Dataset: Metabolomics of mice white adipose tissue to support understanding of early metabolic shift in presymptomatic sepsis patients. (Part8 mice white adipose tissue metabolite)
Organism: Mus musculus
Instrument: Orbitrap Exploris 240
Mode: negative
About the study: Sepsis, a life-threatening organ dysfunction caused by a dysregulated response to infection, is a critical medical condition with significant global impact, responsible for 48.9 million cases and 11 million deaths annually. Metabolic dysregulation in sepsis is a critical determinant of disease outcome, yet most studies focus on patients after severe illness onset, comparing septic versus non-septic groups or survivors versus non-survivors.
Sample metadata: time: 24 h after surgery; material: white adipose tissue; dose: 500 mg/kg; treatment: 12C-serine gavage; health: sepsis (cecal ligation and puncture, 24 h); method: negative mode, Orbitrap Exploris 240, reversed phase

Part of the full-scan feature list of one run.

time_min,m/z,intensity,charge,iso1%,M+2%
11.61,407.879,3.6e4,-,-,-
11.61,557.871,3.6e4,-,-,-
11.61,408.843,3.0e4,-,-,-
11.61,147.935,2.7e4,-,-,-
11.62,519.778,4.3e4,-,-,-
11.62,189.889,3.4e4,-,-,-
11.62,290.890,3.2e4,-,-,-
11.62,202.929,3.0e4,-,-,-
11.63,231.871,4.6e4,-,-,-
11.63,324.908,3.4e4,-,-,-
11.63,320.834,3.4e4,-,-,-
11.63,216.870,3.1e4,-,-,-
11.63,384.874,3.0e4,-,-,-
11.63,114.949,2.7e4,-,-,-
11.64,276.896,3.6e4,-,-,-
11.64,262.888,3.0e4,-,-,-
11.64,100.953,2.8e4,-,-,-
11.65,355.850,3.0e4,-,-,-
11.66,219.950,9.8e4,-,-,-
11.66,294.880,3.8e4,-,-,-
11.66,173.876,2.8e4,-,-,-
11.68,241.914,5.1e4,-,-,-
11.68,132.923,4.7e4,-,-,-
11.68,136.906,4.3e4,-,-,-
11.68,102.957,3.0e4,-,-,-
11.68,260.902,2.7e4,-,-,-
11.69,206.855,5.7e4,-,-,-
11.69,339.233,4.3e4,-,-,-
11.70,237.873,5.4e4,-,-,-
11.70,748.725,3.8e4,-,-,-
11.70,778.711,3.7e4,-,-,-
11.70,860.678,3.1e4,-,-,-
11.71,192.890,3.6e4,-,-,-
11.71,372.901,3.5e4,-,-,-
11.71,538.826,3.5e4,-,-,-
11.71,187.098,2.9e4,-,-,-
11.72,189.940,3.9e4,-,-,-
11.72,539.826,3.6e4,-,-,-
11.72,340.203,3.6e4,-,-,-
11.72,238.858,3.4e4,-,-,-
11.72,209.929,2.6e4,-,-,-
11.72,318.891,2.6e4,-,-,-
11.73,289.895,4.7e4,-,-,-
11.73,251.915,4.5e4,-,-,-
11.74,204.897,3.5e4,-,-,-
11.74,170.833,3.3e4,-,-,-
11.75,175.962,5.7e4,-,-,-
11.75,266.896,4.2e4,-,-,-
11.75,756.741,4.0e4,-,-,-
11.75,343.893,3.0e4,-,-,-
11.75,321.872,3.0e4,-,-,-
11.76,260.917,3.9e4,-,-,-
11.76,437.814,3.6e4,-,-,-
11.78,670.029,9.8e4,1,62,49
11.78,269.877,6.3e4,-,-,-
11.78,284.878,3.2e4,-,-,-
11.78,312.837,2.7e4,-,-,-
11.79,219.951,1.1e5,-,-,-
11.79,325.907,4.9e4,-,-,-
11.79,496.790,4.7e4,-,-,-
11.79,318.798,4.6e4,-,-,-
11.79,305.870,4.5e4,-,-,-
11.79,104.929,4.1e4,-,-,-
11.79,860.678,3.8e4,-,-,-
11.79,679.705,3.8e4,-,-,-
11.79,764.695,3.5e4,-,-,-
11.79,246.908,3.2e4,-,-,-
11.79,173.876,2.7e4,-,-,-
11.79,130.939,2.7e4,-,-,-
11.80,365.884,3.9e4,-,-,-
11.80,522.776,3.9e4,-,-,-
11.80,535.807,3.5e4,-,-,-
11.80,363.882,3.3e4,-,-,-
11.80,221.843,3.2e4,-,-,-
11.80,292.883,3.1e4,-,-,-
11.80,319.889,2.7e4,-,-,-
11.81,178.961,4.2e4,-,-,-
11.81,101.981,3.5e4,-,-,-
11.81,191.946,3.4e4,-,-,-
11.81,394.817,3.2e4,-,-,-
11.81,539.825,2.7e4,-,-,-
11.81,324.908,2.6e4,-,-,-
11.82,141.936,3.2e4,-,-,-
11.82,404.954,3.0e4,-,-,-
11.82,314.848,3.0e4,-,-,-
11.83,218.952,4.0e4,-,-,-
11.83,327.906,3.2e4,-,-,-
11.84,576.863,4.8e4,-,-,-
11.84,616.768,3.1e4,-,-,-
11.84,119.033,2.9e4,-,-,-
11.84,766.696,2.7e4,-,-,-
11.85,166.994,3.5e4,-,-,-
11.85,203.074,3.5e4,-,-,-
11.85,538.826,3.2e4,-,-,-
11.85,488.779,2.9e4,-,-,-
11.86,186.934,4.0e4,-,-,-
11.86,748.723,3.9e4,-,-,-
11.86,690.749,3.9e4,-,-,-
11.86,170.833,3.8e4,-,-,-
11.86,112.988,3.7e4,-,-,-
11.86,264.889,3.1e4,-,-,-
11.86,164.895,3.0e4,-,-,-
11.86,403.850,2.9e4,-,-,-
11.87,223.901,1.1e5,-,-,-
11.87,515.823,5.0e4,-,-,-
11.88,202.929,3.3e4,-,-,-
11.88,100.953,3.1e4,-,-,-
11.88,348.839,3.1e4,-,-,-
11.90,212.921,6.2e4,-,-,-
11.90,223.951,3.9e4,-,-,-
11.90,591.762,3.3e4,-,-,-
11.91,275.879,2.8e4,-,-,-
11.92,102.934,6.7e4,-,-,-
11.93,414.851,3.5e4,-,-,-
11.93,75.009,3.2e4,-,-,-
11.94,219.950,1.1e5,-,-,-
11.94,83.931,4.8e4,-,-,-
11.94,256.868,3.6e4,-,-,-
11.94,228.897,3.6e4,-,-,-
11.94,171.947,3.4e4,-,-,-
11.94,174.926,3.4e4,-,-,-
11.94,142.929,3.0e4,-,-,-
11.94,178.949,2.6e4,-,-,-
11.95,417.849,3.9e4,-,-,-
11.95,679.704,3.7e4,-,-,-
11.95,157.863,3.4e4,-,-,-
11.95,199.894,3.2e4,-,-,-
11.95,208.977,3.2e4,-,-,-
11.95,606.735,3.1e4,-,-,-
11.95,498.850,2.9e4,-,-,-
11.96,130.984,3.8e4,-,-,-
11.96,306.908,3.6e4,-,-,-
11.96,340.203,3.5e4,-,-,-
11.96,302.874,3.2e4,-,-,-
11.96,630.765,3.0e4,-,-,-
11.96,192.890,3.0e4,-,-,-
11.96,488.779,3.0e4,-,-,-
11.96,407.879,2.8e4,-,-,-
11.96,130.940,2.6e4,-,-,-
11.97,204.974,3.9e4,-,-,-
11.97,455.787,3.8e4,-,-,-
11.97,186.888,3.7e4,-,-,-
11.97,372.900,3.6e4,-,-,-
11.97,264.889,3.5e4,-,-,-
11.97,450.842,3.0e4,-,-,-
11.98,189.940,2.7e4,-,-,-
11.98,256.921,2.6e4,-,-,-
11.99,274.960,3.9e4,-,-,-
11.99,189.889,3.0e4,-,-,-
11.99,750.722,3.0e4,-,-,-
12.01,214.880,3.3e4,-,-,-
12.01,561.864,3.0e4,-,-,-
12.02,384.874,4.7e4,-,-,-
12.02,147.942,4.1e4,-,-,-
12.02,748.723,3.8e4,-,-,-
12.02,260.981,3.0e4,-,-,-
12.02,452.923,2.9e4,-,-,-
12.03,102.934,9.2e4,-,-,-
12.03,297.925,4.4e4,-,-,-
12.03,538.801,4.1e4,-,-,-
12.03,355.849,3.8e4,-,-,-
12.03,186.934,3.2e4,-,-,-
12.04,219.951,1.1e5,-,-,-
12.04,246.908,3.6e4,-,-,-
12.04,790.695,3.5e4,-,-,-
12.04,228.897,3.4e4,-,-,-
12.04,616.768,3.4e4,-,-,-
12.04,778.711,3.3e4,-,-,-
12.04,553.876,3.3e4,-,-,-
12.04,191.946,3.3e4,-,-,-
12.04,261.881,2.9e4,-,-,-
12.05,474.781,4.8e4,-,-,-
12.05,262.858,3.9e4,-,-,-
12.05,178.904,3.6e4,-,-,-
12.05,261.901,3.5e4,-,-,-
12.05,356.129,3.3e4,-,-,-
12.05,114.949,3.2e4,-,-,-
12.05,318.872,2.8e4,-,-,-
12.06,260.902,3.4e4,-,-,-
12.06,327.906,3.4e4,-,-,-
12.06,588.819,3.1e4,-,-,-
12.06,494.816,3.1e4,-,-,-
12.06,324.908,3.1e4,-,-,-
12.07,538.826,4.2e4,-,-,-
12.07,218.952,4.1e4,-,-,-
12.07,557.870,3.6e4,-,-,-
12.07,162.934,3.6e4,-,-,-
12.07,482.811,2.6e4,-,-,-
12.08,530.792,3.9e4,-,-,-
12.08,483.792,3.4e4,-,-,-
12.08,517.780,2.9e4,-,-,-
12.08,234.932,2.7e4,-,-,-
12.09,365.884,4.2e4,-,-,-
12.09,451.808,3.8e4,-,-,-
12.10,241.914,4.9e4,-,-,-
12.10,127.942,4.6e4,-,-,-
12.10,147.947,4.6e4,-,-,-
12.10,507.876,4.0e4,-,-,-
12.10,690.750,4.0e4,-,-,-
12.10,285.853,2.9e4,-,-,-
